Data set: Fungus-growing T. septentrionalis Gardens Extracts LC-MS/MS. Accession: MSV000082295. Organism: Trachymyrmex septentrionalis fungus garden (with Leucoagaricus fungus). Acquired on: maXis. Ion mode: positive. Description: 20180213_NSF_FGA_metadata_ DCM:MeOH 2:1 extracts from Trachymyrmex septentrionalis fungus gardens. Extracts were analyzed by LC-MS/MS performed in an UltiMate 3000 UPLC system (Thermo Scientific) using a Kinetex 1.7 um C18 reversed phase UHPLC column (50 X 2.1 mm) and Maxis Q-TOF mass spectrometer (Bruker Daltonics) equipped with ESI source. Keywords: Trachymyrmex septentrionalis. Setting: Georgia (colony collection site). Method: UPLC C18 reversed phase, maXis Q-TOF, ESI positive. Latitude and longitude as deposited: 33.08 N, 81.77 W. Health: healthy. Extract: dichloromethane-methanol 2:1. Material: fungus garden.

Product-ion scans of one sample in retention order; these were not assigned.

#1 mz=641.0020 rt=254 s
124.0776 10
133.0951 10
175.0937 8
221.1345 9
226.8248 8
254.1364 13
291.1877 10
333.0272 11
371.1357 8
393.0486 11
427.9141 9
457.9973 8
602.0246 100
603.0275 15

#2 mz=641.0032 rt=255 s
97.0688 7
124.0785 9
133.0865 14
139.0526 9
225.1213 9
229.1506 7
269.9837 8
359.0356 9
445.1518 9
483.2643 7
602.0204 100
603.0263 9
637.9983 13
641.0021 29

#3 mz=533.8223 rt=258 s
113.0610 12
124.0732 15
133.0845 100
177.1100 25
207.0534 13
210.1104 13
222.0341 17
240.1133 19
320.1646 12
397.2060 12
443.8384 13
478.5605 14
531.0422 12
531.1901 13

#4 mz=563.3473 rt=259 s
122.0635 15
131.0757 17
133.0869 100
134.0880 15
144.0732 18
155.0990 17
175.0866 13
177.1133 26
214.0448 12
221.1366 16
222.0804 17
278.7618 13
412.9698 11
522.2662 15

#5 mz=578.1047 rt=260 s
102.0672 11
111.0742 11
117.0889 15
124.0816 16
133.0858 100
155.0984 12
166.0907 39
175.0933 12
177.1080 27
188.1053 12
196.0795 11
221.1370 20
437.2417 13
471.8894 11

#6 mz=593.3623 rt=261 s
102.0677 56
124.0828 23
133.0885 100
134.0877 53
135.0884 18
144.0786 19
155.1490 26
165.0829 22
177.1128 31
221.1462 21
331.1656 25
437.2270 20
438.2289 21
470.0942 19

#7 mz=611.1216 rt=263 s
102.0674 53
124.0810 19
133.0865 96
142.0958 16
144.0802 42
146.0946 24
175.1002 19
177.1139 100
178.1188 22
190.1203 18
196.0854 15
383.2470 19
436.8586 18
569.2985 18

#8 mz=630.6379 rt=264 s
124.0813 10
133.0865 86
135.0968 10
177.1109 100
188.1038 18
199.0962 12
206.7781 11
221.1387 41
232.1298 17
252.1641 10
288.1445 9
316.1880 9
393.2158 9
494.2632 11

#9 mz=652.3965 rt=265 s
102.0684 23
111.0803 8
124.0771 18
133.0850 96
146.0961 12
155.0974 20
168.1058 16
175.0959 15
177.1112 100
179.0251 8
196.0872 18
199.0908 8
210.1137 17
221.1367 20

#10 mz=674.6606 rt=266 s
102.0618 10
117.0891 10
133.0847 100
134.0900 14
144.0751 10
144.1211 8
146.1020 8
166.0898 8
177.1120 48
188.1096 11
221.1369 14
265.1694 7
353.2200 9
437.2454 9

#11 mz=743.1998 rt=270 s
102.0682 24
113.0578 16
117.0907 15
124.0802 46
131.0728 28
133.0860 100
155.0966 15
159.1021 12
166.0880 14
168.1063 24
177.1122 90
221.1406 31
265.1672 18
353.2185 16

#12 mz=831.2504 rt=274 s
102.0640 13
111.0716 29
117.0930 11
124.0795 39
133.0849 100
134.0905 17
146.0935 21
155.0958 21
168.1047 11
175.0960 12
177.1123 72
178.1168 12
221.1369 29
265.1675 25

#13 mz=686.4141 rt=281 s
102.0654 15
111.0754 13
133.0836 100
144.0769 42
146.0908 19
155.1013 22
159.1063 18
177.1117 95
179.1216 13
203.1021 11
221.1416 24
265.1427 11
270.7978 12
273.0173 13

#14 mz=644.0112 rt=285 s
133.0844 21
146.0891 21
155.0974 19
177.1117 36
251.8113 20
290.9858 20
359.1726 16
477.9882 16
602.0253 51
602.8292 17
603.0292 49
640.9719 19
641.0173 21
644.0161 100

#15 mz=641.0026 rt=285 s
102.0678 8
116.0722 7
133.0844 31
175.0328 9
177.1156 13
282.2013 7
326.2165 7
455.8953 6
481.2688 13
580.2226 7
602.0228 100
603.0222 12
603.1720 9
641.0009 13

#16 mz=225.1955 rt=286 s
100.1113 12
115.9790 12
122.0654 12
132.0507 10
136.1175 7
143.0909 10
143.1140 14
144.1209 12
163.0830 8
166.8738 10
167.9880 16
178.0715 8
210.1307 18
225.1943 100

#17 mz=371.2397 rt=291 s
159.9922 46
178.9963 53
241.1410 39
249.9646 48
250.9841 60
270.9701 100
279.9851 49
291.1248 39
299.9859 54
300.9852 67
302.1148 37
310.9796 64
325.1266 38
329.1943 37

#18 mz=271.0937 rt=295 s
115.0094 30
135.0797 38
145.0622 62
148.9434 31
155.0541 33
158.9247 27
171.0836 45
174.0191 40
201.0784 34
203.0548 28
235.1762 31
240.2305 100
256.2561 27
258.1834 32

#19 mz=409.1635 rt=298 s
147.0815 10
153.0704 13
188.0518 11
210.1006 9
271.0183 10
284.2928 9
291.1370 9
317.2054 9
319.1079 7
321.2249 9
323.2202 8
324.2242 7
394.9724 8
409.1584 100

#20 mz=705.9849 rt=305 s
112.9875 27
196.9854 25
221.1216 18
315.1581 15
352.8858 14
450.2084 15
540.0306 15
583.0728 15
589.2434 19
600.9916 13
602.0193 24
622.0160 23
644.0071 100
693.9774 15

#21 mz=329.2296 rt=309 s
137.1080 10
149.9962 10
154.9353 9
157.8927 9
192.9417 8
199.9197 9
206.8892 10
252.2266 7
329.2311 100

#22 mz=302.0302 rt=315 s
107.0481 41
121.0127 11
123.1131 14
135.0424 57
155.0510 13
167.9914 100
169.9907 18
172.0827 14
196.9157 11
223.0450 13
251.0928 11
255.2047 13
256.0215 43
258.2435 12

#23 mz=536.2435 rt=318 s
131.0925 29
134.0980 18
145.1030 16
214.1579 64
233.1897 20
251.0760 20
274.1562 16
346.9678 16
356.1760 19
416.2016 68
417.2103 15
476.2215 100
489.2769 15
536.2431 53

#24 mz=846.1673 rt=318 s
225.1454 12
321.2056 13
439.1985 12
467.5479 14
562.4983 10
569.4933 15
580.9479 14
615.1410 11
633.1954 12
644.0123 100
661.2389 10
722.3780 19
724.0284 10
784.1109 10

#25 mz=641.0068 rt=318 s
133.0904 15
135.0741 12
155.1432 15
319.1238 13
329.6504 13
363.1957 11
382.1931 11
395.1783 12
418.9691 12
539.8227 15
540.0181 16
602.0189 100
603.0235 18
641.0063 17

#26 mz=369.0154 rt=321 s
135.1181 43
138.1350 42
175.1468 86
188.1522 47
209.9370 49
243.1457 46
249.9741 100
257.2214 41
274.9333 49
276.9909 64
291.9319 47
312.9260 41
313.9471 46
366.3683 44

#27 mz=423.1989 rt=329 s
155.0835 4
159.0410 8
183.1157 4
184.9956 4
207.0872 4
209.0147 5
209.1132 6
244.0554 5
291.9096 5
306.9952 5
335.2073 7
343.1497 5
389.2749 4
423.1940 100

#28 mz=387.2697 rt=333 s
115.9620 10
160.0747 11
206.9227 7
218.0526 14
229.0148 6
233.8619 12
264.1703 12
273.1715 13
302.9306 4
305.1743 10
323.1499 9
387.2732 100

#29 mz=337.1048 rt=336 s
101.1069 10
106.0390 8
122.1032 8
149.0605 8
160.9947 7
165.0564 9
194.8140 9
206.9106 6
230.1133 11
247.1786 9
274.1841 7
296.1901 9
310.1646 11
337.0999 100

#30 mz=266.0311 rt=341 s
136.0070 9
162.0380 12
166.9896 23
167.9937 54
180.9958 15
182.0069 50
192.1452 11
199.0670 10
204.8394 9
206.1629 10
224.0250 100
225.0255 21
253.1024 13
262.1301 14

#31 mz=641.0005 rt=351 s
141.0961 29
278.9839 30
309.7572 23
317.1101 32
406.2272 20
408.7813 20
456.9871 26
473.1724 21
554.3854 19
588.2607 21
602.0214 100
603.0195 23
639.2870 29
640.9926 26

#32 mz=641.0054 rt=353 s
210.0648 29
213.1272 29
330.9654 38
339.2902 29
341.1224 31
359.1514 31
408.7516 36
430.9905 41
524.0739 31
540.0043 32
566.5327 29
602.0170 100
638.3200 30
639.2900 31

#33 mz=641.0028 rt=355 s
140.0717 33
180.0243 27
226.0133 24
260.1488 30
339.2003 24
353.2425 24
416.1814 24
498.0648 26
557.0231 50
561.1474 32
596.0956 33
602.0213 100
603.0197 41
620.1488 27

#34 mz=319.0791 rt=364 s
117.0703 7
127.0515 23
128.0607 12
128.9779 5
129.0646 11
145.0695 27
145.0940 5
155.0604 100
156.0644 13
176.0546 5
191.0165 8
224.1376 5
262.0602 6
319.0785 5

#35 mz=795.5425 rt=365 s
191.1437 8
205.0635 13
311.0053 9
316.9319 9
330.1965 8
335.1814 8
495.0754 8
504.8565 10
603.0113 9
693.9432 9
697.9846 10
729.9327 9
731.2777 9
795.5422 100

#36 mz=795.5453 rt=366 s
133.0767 8
179.0955 6
221.1409 7
310.0884 9
333.6594 6
361.1613 6
455.1748 6
464.0107 6
526.1760 6
574.0048 7
671.2475 6
713.9167 8
775.1306 6
795.5408 100

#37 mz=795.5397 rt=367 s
117.0877 6
137.0048 4
345.0719 6
354.2061 5
376.2454 5
443.0645 5
490.9698 5
675.3214 7
689.3358 5
693.9117 6
711.9235 6
737.0635 5
741.9740 6
795.5439 100

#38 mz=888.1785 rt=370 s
189.0128 11
267.1548 100
300.0197 12
309.2244 13
325.0574 10
328.0173 16
376.1459 15
384.7070 16
398.2653 11
452.1789 14
459.9718 15
463.1606 12
644.0040 93
846.9997 12

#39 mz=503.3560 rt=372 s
142.9994 6
170.0766 8
170.9963 7
171.1148 7
195.1006 8
275.1064 11
284.0591 8
294.8598 6
326.2716 9
344.6841 11
355.7069 8
429.2390 9
462.1969 7
503.3543 100

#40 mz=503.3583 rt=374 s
162.9923 11
183.0774 6
224.0316 8
251.1903 6
258.1486 5
265.2011 5
287.0102 5
314.2953 6
339.2315 5
345.0060 6
429.2160 5
440.8153 6
459.3067 5
503.3553 100

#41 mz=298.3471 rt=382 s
106.0754 7
107.0593 4
132.0888 6
148.1191 5
158.1958 6
159.1917 6
164.9176 4
172.0809 5
186.1649 4
186.2232 20
195.1382 4
225.1340 4
251.0911 5
298.3434 100

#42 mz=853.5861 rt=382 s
234.9750 3
334.0086 3
359.2051 3
395.7336 4
406.9496 4
427.2382 3
464.0940 3
486.3118 4
516.2756 4
564.1800 5
672.2651 5
672.3104 4
722.2781 3
853.5826 100

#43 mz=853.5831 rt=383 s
118.0903 5
157.1269 5
232.0791 3
241.0756 3
283.0286 4
285.1675 3
436.4741 3
458.0200 6
469.0303 4
479.2622 5
543.2404 4
688.0161 3
746.1293 3
853.5793 100

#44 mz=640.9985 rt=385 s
184.0600 52
211.1481 66
226.1090 100
254.1406 63
313.2184 60
336.1357 52
349.1449 67
356.1936 79
470.1107 58
471.1483 57
536.2123 53
561.9922 61
602.0067 84
636.9957 68

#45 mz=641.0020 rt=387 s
146.0947 62
160.1078 45
177.1138 49
213.1061 51
214.0202 52
296.1513 50
305.1581 42
333.9237 42
362.2167 43
383.3041 50
578.3391 48
602.0175 100
639.3322 44
639.3821 65

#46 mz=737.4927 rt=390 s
195.1218 17
263.2476 14
268.1079 14
307.2952 20
328.1611 17
359.1898 14
377.0681 14
380.2444 100
381.2480 23
396.0390 20
426.2820 14
599.5042 25
610.7422 15
622.0189 16

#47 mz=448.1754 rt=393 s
131.0830 18
140.9976 15
158.0979 21
185.1391 17
197.0738 15
209.0168 15
210.8293 17
223.1592 14
232.1766 24
319.1821 18
335.1257 15
373.0870 15
388.2410 17
404.1855 100

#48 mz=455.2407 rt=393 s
111.0413 19
136.0424 23
136.0766 11
215.1925 13
221.1232 15
283.0925 11
312.2775 11
319.1939 11
319.2120 11
329.1922 10
331.2017 14
340.2157 10
371.1899 11
455.2454 100

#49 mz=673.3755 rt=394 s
111.0448 17
129.0544 37
141.0916 17
155.0678 38
173.0806 100
211.1340 49
217.1086 49
229.1504 19
255.1589 50
345.1521 26
401.2122 46
402.2139 16
445.2405 25
673.3762 48

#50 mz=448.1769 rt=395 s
131.0859 12
166.0424 10
180.1695 10
215.0698 11
232.0382 9
233.0000 12
362.1856 9
367.7063 11
399.2709 9
404.1850 100
405.1920 22
406.1871 15
435.3507 11
448.1785 29

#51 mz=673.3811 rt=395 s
101.0618 36
111.0453 45
117.0576 15
141.0873 19
155.0692 26
173.0810 100
184.0704 26
185.0870 16
217.1049 30
221.0795 17
255.1614 42
401.2146 15
402.2166 17
445.2361 17

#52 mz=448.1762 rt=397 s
119.0908 7
152.0819 6
176.9965 5
240.2283 6
260.2428 6
279.2067 6
321.1262 6
367.2330 6
387.1031 10
404.1871 52
405.1871 15
406.1927 8
406.2684 6
448.1802 100

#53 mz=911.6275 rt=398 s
215.1671 2
254.0420 3
272.0330 4
321.0429 3
348.9994 2
365.1364 3
425.2346 3
448.1749 3
449.2098 4
450.1738 4
462.3083 3
502.6686 2
610.2128 3
911.6273 100

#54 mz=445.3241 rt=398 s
109.0979 5
155.0143 32
157.1234 6
184.0483 6
191.1075 7
210.0435 5
210.0589 7
232.0441 9
272.0598 19
273.0605 7
382.2019 25
404.1879 100
427.3576 8
443.3339 9

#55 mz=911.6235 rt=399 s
117.0730 8
117.1190 4
211.1207 3
237.1398 3
327.0662 3
448.1567 3
456.2808 4
465.1899 3
521.2856 4
608.3462 3
629.1791 3
678.3584 4
834.9546 3
911.6204 100

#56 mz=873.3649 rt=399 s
404.1856 21
405.1969 4
448.1765 100
449.1803 22
450.1761 7

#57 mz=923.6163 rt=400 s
323.1996 100
324.1971 19
331.1705 14
341.2098 72
342.2115 11
625.3633 50
626.3642 23
633.3167 27
634.3241 12
637.3358 9
639.3318 20
641.3334 13
643.3719 42
644.3634 13

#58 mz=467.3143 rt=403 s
98.9827 4
153.0935 5
175.1112 5
213.1100 4
216.1299 5
295.1162 4
313.1957 5
357.1737 9
385.1788 4
393.1879 11
403.1713 11
407.2470 5
411.2108 6
467.3103 100

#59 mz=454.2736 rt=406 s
145.1091 11
153.1026 10
161.0919 16
162.0968 15
173.1324 7
194.1303 9
215.1743 8
239.1437 100
240.1447 30
260.9206 8
338.2274 10
351.1421 8
357.1707 8
375.1742 9

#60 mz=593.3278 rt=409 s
95.0884 21
183.0486 11
195.1388 10
241.1515 11
248.0718 11
255.2098 11
261.0208 11
370.1621 13
374.9427 13
471.2690 11
479.2739 11
533.2966 10
591.3214 10
593.3276 100
